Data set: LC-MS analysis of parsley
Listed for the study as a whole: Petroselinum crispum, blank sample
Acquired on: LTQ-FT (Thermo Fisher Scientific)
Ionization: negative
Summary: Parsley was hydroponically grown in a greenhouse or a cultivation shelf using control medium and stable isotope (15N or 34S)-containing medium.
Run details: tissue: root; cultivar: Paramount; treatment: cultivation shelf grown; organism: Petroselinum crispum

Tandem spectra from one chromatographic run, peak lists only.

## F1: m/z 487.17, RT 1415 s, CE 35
# Peak m/z  height
469.17  1.000
442.62  0.207
441.34  0.738
440.23  0.378
429.31  0.230
399.59  0.333
394.55  0.256
358.05  0.147
339.05  0.182
145.06  0.359

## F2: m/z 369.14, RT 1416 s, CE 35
# Peak m/z  height
207.12  1.000
160.97  0.289
159.00  0.049
142.95  0.027
113.01  0.074

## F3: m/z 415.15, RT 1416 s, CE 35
# Peak m/z  height
398.37  0.030
372.09  0.022
370.24  1.000
369.38  0.190
339.97  0.029

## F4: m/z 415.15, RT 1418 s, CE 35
# Peak m/z  height
369.19  1.000

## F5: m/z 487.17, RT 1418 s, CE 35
# Peak m/z  height
468.89  0.466
441.18  0.439
440.14  1.000
424.20  0.158
397.41  0.203
357.25  0.208
341.31  0.416
220.41  0.147
147.18  0.189
144.98  0.144

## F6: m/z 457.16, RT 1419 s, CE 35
# Peak m/z  height
412.86  0.159
411.10  0.599
371.39  0.172
369.14  1.000
342.61  0.111
334.20  0.106
317.22  0.092
287.87  0.117
283.39  0.097
240.38  0.101

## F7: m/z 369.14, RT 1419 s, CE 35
# Peak m/z  height
207.15  1.000
161.02  0.240
159.02  0.042
142.84  0.036
113.00  0.078

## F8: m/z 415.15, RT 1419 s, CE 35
# Peak m/z  height
372.15  0.056
370.30  1.000
369.35  0.084

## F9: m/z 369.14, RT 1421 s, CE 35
# Peak m/z  height
207.10  1.000
161.01  0.292
158.94  0.049
142.94  0.022
112.97  0.070

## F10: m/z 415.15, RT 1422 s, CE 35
# Peak m/z  height
398.37  0.028
370.26  1.000
369.22  0.110
353.44  0.022

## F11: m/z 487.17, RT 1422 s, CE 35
# Peak m/z  height
469.40  1.000
452.20  0.220
443.69  0.654
441.84  0.321
408.39  0.254
402.29  0.193
391.78  0.302
341.23  0.244
307.47  0.138
145.98  0.336

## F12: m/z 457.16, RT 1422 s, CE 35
# Peak m/z  height
441.17  0.465
430.66  0.062
415.31  0.200
413.22  1.000
372.95  0.063
371.86  0.070
369.21  0.767
359.13  0.080
341.49  0.072
293.03  0.067

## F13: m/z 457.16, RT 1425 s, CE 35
# Peak m/z  height
441.29  0.283
414.44  0.090
413.27  1.000
398.30  0.176
383.18  0.267
370.45  0.093
369.43  0.360
358.75  0.099
306.25  0.144
297.20  0.179

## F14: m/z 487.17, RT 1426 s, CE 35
# Peak m/z  height
470.21  0.425
469.31  0.422
451.83  0.706
442.11  0.336
413.22  0.291
393.46  0.345
369.13  0.641
354.12  0.664
326.34  0.409
305.98  1.000

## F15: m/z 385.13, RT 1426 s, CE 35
# Peak m/z  height
341.09  1.000
339.20  0.022

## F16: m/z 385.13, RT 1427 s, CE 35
# Peak m/z  height
340.19  1.000
339.17  0.077
297.97  0.024

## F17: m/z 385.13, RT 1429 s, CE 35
# Peak m/z  height
339.18  1.000

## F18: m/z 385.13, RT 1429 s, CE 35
# Peak m/z  height
341.27  1.000
340.20  0.030
339.21  0.021

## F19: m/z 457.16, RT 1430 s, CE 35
# Peak m/z  height
442.33  0.106
441.15  0.105
440.50  0.070
413.16  1.000
383.06  0.055
378.17  0.154
371.30  0.071
369.21  0.072
301.19  0.176
240.98  0.069

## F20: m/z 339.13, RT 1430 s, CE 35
# Peak m/z  height
293.12  0.029
207.06  1.000
160.98  0.083

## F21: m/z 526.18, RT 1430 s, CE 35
# Peak m/z  height
508.24  0.216
482.06  0.238
438.51  0.326
435.44  0.622
380.00  0.163
358.93  1.000
317.09  0.211
271.83  0.223
186.11  0.196
180.18  0.204

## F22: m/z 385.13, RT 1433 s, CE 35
# Peak m/z  height
339.18  1.000

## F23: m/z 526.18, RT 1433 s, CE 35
# Peak m/z  height
482.36  0.318
465.57  0.192
435.32  0.557
426.47  0.256
410.36  0.220
375.34  0.208
358.88  1.000
344.92  0.270
321.07  0.466
305.41  0.336

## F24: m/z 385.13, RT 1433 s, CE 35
# Peak m/z  height
341.25  1.000
340.21  0.044

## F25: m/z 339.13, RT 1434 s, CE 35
# Peak m/z  height
232.91  0.020
207.04  1.000
161.01  0.071

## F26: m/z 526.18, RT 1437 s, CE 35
# Peak m/z  height
508.35  0.183
481.97  0.790
480.04  0.227
464.54  0.145
455.37  0.207
438.17  0.301
394.21  0.177
359.21  1.000
344.97  0.178
238.01  0.145

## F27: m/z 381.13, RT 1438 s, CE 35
# Peak m/z  height
363.25  0.254
337.20  0.030
319.26  0.028
291.27  0.031
273.18  0.087
261.11  1.000
243.12  0.103
217.17  0.025
201.10  0.121
199.11  0.031

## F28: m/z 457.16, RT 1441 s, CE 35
# Peak m/z  height
448.94  0.071
439.17  0.121
421.13  0.042
413.04  0.080
411.22  0.194
385.34  0.088
369.17  0.105
342.42  0.049
341.22  1.000
160.91  0.060

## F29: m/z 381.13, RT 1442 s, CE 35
# Peak m/z  height
363.24  0.303
319.26  0.033
301.25  0.027
291.11  0.025
273.17  0.062
261.10  1.000
243.09  0.101
226.11  0.030
201.15  0.103
199.09  0.053

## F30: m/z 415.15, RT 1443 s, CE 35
# Peak m/z  height
396.80  0.025
369.20  1.000
339.28  0.027

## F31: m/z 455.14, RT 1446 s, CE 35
# Peak m/z  height
437.19  0.063
433.39  0.075
411.04  0.055
408.92  0.188
367.30  0.033
339.25  1.000
309.22  0.031
275.10  0.024
271.37  0.028
258.11  0.025

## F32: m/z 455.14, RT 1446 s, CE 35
# Peak m/z  height
439.17  0.117
438.49  0.060
411.30  0.051
397.32  0.113
364.05  0.027
341.26  1.000
339.08  0.020
281.23  0.102
174.97  0.030

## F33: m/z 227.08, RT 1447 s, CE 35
# Peak m/z  height
181.09  1.000

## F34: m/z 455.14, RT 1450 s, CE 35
# Peak m/z  height
437.37  0.050
436.35  0.025
410.88  0.046
409.14  0.172
391.26  0.037
383.30  0.043
339.21  1.000
338.17  0.034
145.04  0.023

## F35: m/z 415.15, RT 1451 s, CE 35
# Peak m/z  height
369.22  1.000
339.29  0.025

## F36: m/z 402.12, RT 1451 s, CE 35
# Peak m/z  height
384.23  1.000
368.18  0.277
358.39  0.994
356.17  0.532
312.06  0.197
310.10  0.874
306.42  0.239
286.03  0.246
271.00  0.397
259.19  0.217

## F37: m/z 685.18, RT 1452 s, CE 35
# Peak m/z  height
667.18  1.000
625.29  0.899
581.28  0.159
539.13  0.077
521.31  0.197
497.28  0.032
363.13  0.042
345.09  0.088
321.07  0.066
303.09  0.074

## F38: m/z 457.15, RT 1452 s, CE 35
# Peak m/z  height
411.00  0.077
341.13  1.000
339.09  0.040

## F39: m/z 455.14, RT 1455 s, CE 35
# Peak m/z  height
455.02  0.022
437.29  0.030
409.40  0.054
408.76  0.079
383.30  0.055
339.12  1.000
270.08  0.020

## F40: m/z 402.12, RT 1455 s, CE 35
# Peak m/z  height
384.20  0.679
382.70  0.221
356.15  1.000
338.18  0.205
315.02  0.192
314.15  0.291
310.02  0.195
272.06  0.301
234.91  0.225
192.99  0.198

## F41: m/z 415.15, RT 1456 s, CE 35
# Peak m/z  height
369.22  1.000
339.19  0.021

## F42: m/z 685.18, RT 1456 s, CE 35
# Peak m/z  height
667.19  1.000
625.21  0.586
581.18  0.214
539.17  0.053
521.33  0.252
363.06  0.050
344.94  0.048
321.15  0.064
303.04  0.039
217.07  0.035

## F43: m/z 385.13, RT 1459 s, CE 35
# Peak m/z  height
339.18  1.000

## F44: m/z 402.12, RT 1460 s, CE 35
# Peak m/z  height
384.20  0.326
358.01  0.489
356.18  1.000
330.10  0.206
306.09  0.249
285.58  0.264
271.04  0.213
230.78  0.328
223.92  0.211
127.97  0.189

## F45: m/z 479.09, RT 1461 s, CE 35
# Peak m/z  height
461.13  0.235
435.19  1.000
417.21  0.086
413.22  0.682
401.15  0.275
395.20  0.089
369.30  0.642
357.19  0.207
350.15  0.092
284.14  0.131

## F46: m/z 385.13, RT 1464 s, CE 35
# Peak m/z  height
339.19  1.000

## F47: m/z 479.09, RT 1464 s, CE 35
# Peak m/z  height
461.21  0.224
435.16  1.000
413.31  0.811
401.14  0.289
395.18  0.097
369.21  0.730
357.20  0.309
350.06  0.094
284.09  0.133
197.02  0.117

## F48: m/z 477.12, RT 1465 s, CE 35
# Peak m/z  height
459.30  0.373
417.20  0.218
355.19  0.140
337.15  1.000
319.11  0.242
301.16  0.309
277.11  0.679
217.07  0.190
175.03  0.306
156.84  0.223

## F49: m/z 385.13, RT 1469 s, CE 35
# Peak m/z  height
339.18  1.000

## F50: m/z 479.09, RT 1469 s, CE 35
# Peak m/z  height
461.13  0.204
435.18  1.000
413.21  0.729
401.14  0.331
395.13  0.076
369.19  0.737
357.18  0.243
350.08  0.100
284.09  0.106
197.01  0.106

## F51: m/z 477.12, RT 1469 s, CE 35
# Peak m/z  height
459.21  0.503
417.15  0.229
337.18  1.000
319.19  0.195
301.11  0.218
282.97  0.102
277.04  0.397
217.08  0.211
174.91  0.139
156.99  0.170

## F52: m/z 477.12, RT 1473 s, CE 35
# Peak m/z  height
459.23  0.369
427.10  0.122
337.13  1.000
319.17  0.197
301.15  0.186
287.11  0.127
277.16  0.654
217.09  0.206
175.18  0.176
156.94  0.154

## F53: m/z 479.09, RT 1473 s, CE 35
# Peak m/z  height
461.12  0.214
436.21  0.179
435.13  1.000
414.23  0.156
413.22  0.762
401.17  0.275
370.27  0.118
369.23  0.513
357.23  0.181
284.13  0.129

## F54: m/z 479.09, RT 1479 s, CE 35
# Peak m/z  height
461.10  0.224
436.19  0.451
435.15  1.000
414.32  0.325
413.20  0.724
401.22  0.290
370.20  0.301
369.19  0.487
357.24  0.167
284.14  0.159

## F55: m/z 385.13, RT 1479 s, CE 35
# Peak m/z  height
340.19  1.000
339.46  0.170

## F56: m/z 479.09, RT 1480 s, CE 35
# Peak m/z  height
463.21  0.145
462.14  0.252
437.22  0.724
436.16  1.000
414.18  0.712
413.22  0.404
402.20  0.248
370.23  0.590
369.23  0.482
358.23  0.211

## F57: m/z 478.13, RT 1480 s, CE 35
# Peak m/z  height
459.24  0.279
417.14  0.221
338.18  0.159
337.15  1.000
319.04  0.235
301.17  0.213
277.01  0.387
217.09  0.202
174.90  0.223
156.97  0.171

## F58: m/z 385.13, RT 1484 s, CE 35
# Peak m/z  height
340.30  1.000
339.15  0.069

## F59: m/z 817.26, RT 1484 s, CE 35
# Peak m/z  height
786.35  1.000
774.56  0.351
756.78  0.249
754.33  0.406
721.75  0.297
701.26  0.224
669.72  0.751
479.36  0.250
477.25  0.506
340.19  0.284

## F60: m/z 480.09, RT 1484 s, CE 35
# Peak m/z  height
461.13  0.252
436.15  0.146
435.16  1.000
414.32  0.142
413.20  0.816
401.22  0.286
369.28  0.603
357.22  0.212
284.18  0.140
197.08  0.118

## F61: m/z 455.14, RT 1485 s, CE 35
# Peak m/z  height
437.24  0.029
411.20  0.028
410.19  0.023
409.27  0.126
339.24  1.000

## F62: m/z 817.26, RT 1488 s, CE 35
# Peak m/z  height
799.44  0.072
755.53  0.024
743.35  0.231
655.13  0.143
636.09  0.139
508.28  0.022
479.32  0.048
477.27  1.000
428.18  0.064

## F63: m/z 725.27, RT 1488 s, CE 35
# Peak m/z  height
707.50  0.066
705.37  1.000
704.53  0.886
608.51  0.046
551.30  0.064
515.47  0.032
385.36  0.048
384.51  0.195
383.08  0.213
353.10  0.063

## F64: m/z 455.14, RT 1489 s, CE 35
# Peak m/z  height
411.22  0.020
410.21  0.022
409.16  0.062
339.14  1.000

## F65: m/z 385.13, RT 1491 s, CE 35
# Peak m/z  height
339.17  1.000

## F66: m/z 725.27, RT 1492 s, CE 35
# Peak m/z  height
705.44  1.000
704.79  0.230
689.54  0.034
593.39  0.029
486.18  0.041
385.22  0.034
383.21  0.031
355.11  0.022

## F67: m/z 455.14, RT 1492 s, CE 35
# Peak m/z  height
409.27  0.035
339.19  1.000

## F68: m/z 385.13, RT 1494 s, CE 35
# Peak m/z  height
339.16  1.000

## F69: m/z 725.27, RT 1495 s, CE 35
# Peak m/z  height
706.45  0.040
705.52  1.000
704.53  0.420
593.46  0.096
517.16  0.152
504.10  0.053
449.20  0.046
385.45  0.042
384.74  0.150
383.53  0.035

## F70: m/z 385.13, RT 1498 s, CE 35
# Peak m/z  height
339.18  1.000

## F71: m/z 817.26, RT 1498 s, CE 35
# Peak m/z  height
733.52  0.065
724.37  0.203
706.55  0.132
702.49  0.287
495.44  0.066
477.31  1.000
475.25  0.496
441.23  0.066
338.97  0.423
306.11  0.100

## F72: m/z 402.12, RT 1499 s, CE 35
# Peak m/z  height
385.11  0.124
384.12  1.000
383.13  0.077
372.08  0.197
367.73  0.285
358.27  0.040
311.16  0.069
253.27  0.046
169.25  0.170
154.03  0.141

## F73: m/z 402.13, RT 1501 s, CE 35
# Peak m/z  height
401.91  0.165
383.40  0.515
257.16  1.000
203.05  0.205

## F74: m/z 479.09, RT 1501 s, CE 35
# Peak m/z  height
461.19  0.238
435.25  1.000
413.29  0.815
401.21  0.247
395.25  0.094
369.29  0.674
357.27  0.239
350.16  0.075
284.13  0.144
197.10  0.102

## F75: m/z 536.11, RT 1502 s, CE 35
# Peak m/z  height
518.17  0.842
502.24  0.518
484.32  0.236
470.30  1.000
452.18  0.417
407.24  0.250
383.30  0.137
373.17  0.324
341.20  0.272
254.17  0.161

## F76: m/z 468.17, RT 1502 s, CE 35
# Peak m/z  height
449.46  0.046
423.24  0.024
421.97  0.026
394.26  0.029
382.16  0.026
381.26  0.026
339.30  1.000
333.40  0.037
288.19  0.027

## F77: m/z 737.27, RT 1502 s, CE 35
# Peak m/z  height
719.15  0.023
397.31  1.000

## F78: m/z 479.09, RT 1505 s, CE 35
# Peak m/z  height
461.13  0.230
435.23  1.000
413.19  0.791
401.19  0.283
395.28  0.056
369.23  0.713
357.20  0.207
350.15  0.096
284.17  0.148
197.03  0.085

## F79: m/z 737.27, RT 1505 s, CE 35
# Peak m/z  height
693.13  0.043
691.29  0.036
622.19  0.025
618.97  0.039
397.26  1.000

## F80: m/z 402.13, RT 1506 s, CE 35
# Peak m/z  height
384.37  0.787
356.13  0.258
340.01  0.643
339.12  1.000
301.85  0.488
270.20  0.355
251.21  0.234
241.88  0.252
218.13  0.535
211.29  0.270

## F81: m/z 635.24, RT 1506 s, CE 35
# Peak m/z  height
617.03  0.072
591.45  0.044
589.37  0.063
537.14  0.081
511.38  0.038
506.36  0.033
479.26  0.053
475.21  0.032
440.15  0.034
295.23  1.000

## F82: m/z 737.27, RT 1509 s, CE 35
# Peak m/z  height
701.64  0.042
699.03  0.022
605.57  0.022
397.33  1.000
381.37  0.022

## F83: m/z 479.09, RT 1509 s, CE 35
# Peak m/z  height
461.24  0.188
445.17  0.075
435.24  1.000
413.25  0.707
401.28  0.276
395.24  0.074
369.27  0.604
357.26  0.295
284.19  0.111
197.01  0.145

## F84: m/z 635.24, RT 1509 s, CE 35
# Peak m/z  height
590.99  0.022
589.04  0.067
569.42  0.027
506.08  0.022
463.44  0.022
295.09  1.000

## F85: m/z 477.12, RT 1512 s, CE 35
# Peak m/z  height
459.21  0.279
445.24  0.151
337.19  1.000
319.17  0.304
301.20  0.203
287.23  0.170
277.14  0.452
216.95  0.260
175.02  0.112
156.96  0.155

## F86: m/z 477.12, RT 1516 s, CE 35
# Peak m/z  height
459.24  0.343
417.18  0.144
337.20  1.000
319.22  0.273
301.07  0.109
277.07  0.346
217.08  0.190
175.04  0.179
161.06  0.078
157.01  0.270

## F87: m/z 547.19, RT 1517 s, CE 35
# Peak m/z  height
501.25  1.000
455.25  0.027

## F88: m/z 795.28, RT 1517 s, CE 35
# Peak m/z  height
764.55  0.031
397.31  1.000

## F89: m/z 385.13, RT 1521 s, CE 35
# Peak m/z  height
339.18  1.000

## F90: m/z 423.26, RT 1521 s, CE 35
# Peak m/z  height
406.18  0.238
405.23  0.289
379.17  0.344
377.19  0.214
334.14  0.136
331.19  0.202
308.28  1.000
272.18  0.170
246.24  0.131
211.05  0.598

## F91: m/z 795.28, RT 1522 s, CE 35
# Peak m/z  height
731.02  0.031
397.24  1.000

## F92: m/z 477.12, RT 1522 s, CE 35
# Peak m/z  height
459.16  0.392
417.14  0.184
337.27  1.000
319.18  0.378
301.14  0.235
287.13  0.166
277.12  0.557
217.07  0.303
175.04  0.177
157.03  0.210

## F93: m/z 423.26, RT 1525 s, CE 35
# Peak m/z  height
379.40  0.576
362.40  0.292
357.38  0.170
347.09  0.228
343.36  0.191
331.40  0.195
308.34  1.000
273.04  0.214
258.95  0.173
211.19  0.964

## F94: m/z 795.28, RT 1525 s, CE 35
# Peak m/z  height
699.46  0.024
397.31  1.000

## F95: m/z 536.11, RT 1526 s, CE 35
# Peak m/z  height
518.14  1.000
502.27  0.488
484.29  0.268
470.24  0.927
452.33  0.403
407.11  0.248
383.17  0.127
373.13  0.309
341.15  0.270
254.03  0.160

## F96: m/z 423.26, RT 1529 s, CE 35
# Peak m/z  height
414.27  0.235
405.08  0.252
379.19  0.219
351.11  0.108
336.19  0.285
335.33  0.085
308.33  1.000
288.83  0.078
261.06  0.160
211.06  0.419

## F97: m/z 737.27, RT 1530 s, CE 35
# Peak m/z  height
719.40  0.308
709.74  0.104
693.50  0.420
657.41  0.252
589.35  0.135
524.10  0.085
515.50  0.202
443.89  0.096
397.30  1.000
304.07  0.231

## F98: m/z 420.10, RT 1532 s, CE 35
# Peak m/z  height
333.13  1.000
258.00  0.056
171.01  0.039

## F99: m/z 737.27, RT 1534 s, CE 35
# Peak m/z  height
719.58  0.153
693.35  0.658
657.28  0.371
645.34  0.379
605.24  0.216
490.37  0.117
441.45  0.123
397.22  1.000
394.33  0.107
339.12  0.126

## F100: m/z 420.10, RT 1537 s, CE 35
# Peak m/z  height
333.07  1.000
258.05  0.059
171.06  0.028
